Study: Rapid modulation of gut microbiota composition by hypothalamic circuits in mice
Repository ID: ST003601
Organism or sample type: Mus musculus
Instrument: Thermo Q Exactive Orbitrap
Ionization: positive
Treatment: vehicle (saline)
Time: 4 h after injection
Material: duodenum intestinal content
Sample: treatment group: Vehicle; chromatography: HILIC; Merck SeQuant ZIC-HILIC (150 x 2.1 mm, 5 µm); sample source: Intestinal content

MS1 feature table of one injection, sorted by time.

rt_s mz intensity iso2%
294 274.1393 1.5e5 -
294 676.3664 1.4e5 -
294 62.0603 1.2e5 -
294 340.1595 1.2e5 -
294 186.0760 1.2e5 -
294 218.2113 1.1e5 -
294 130.0610 1.1e5 -
294 428.2497 1.0e5 -
294 124.1001 9.7e4 -
294 371.2284 9.3e4 -
294 199.1440 8.8e4 -
294 228.1956 8.2e4 -
294 405.1974 8.1e4 -
294 206.1020 8.0e4 -
294 122.0845 8.0e4 -
294 188.0916 7.8e4 -
294 166.0654 7.7e4 -
294 174.0760 7.7e4 -
294 102.0371 6.7e4 -
294 151.0464 6.3e4 -
294 742.5371 5.6e4 -
294 317.1701 5.5e4 -
294 125.1073 4.8e4 -
294 112.0757 4.8e4 -
294 140.1068 4.6e4 -
294 498.3238 4.4e4 -
297 131.0161 3.2e5 -
297 210.0915 3.1e5 -
297 148.0365 2.1e5 -
297 132.0113 1.8e5 -
297 259.2012 1.8e5 -
297 124.0757 1.4e5 -
297 128.0704 1.1e5 -
297 170.0810 1.0e5 -
297 740.5200 1.0e5 -
297 150.0468 9.7e4 -
297 409.2439 8.9e4 -
297 269.1491 6.8e4 -
297 215.1025 6.8e4 -
297 224.1072 6.5e4 -
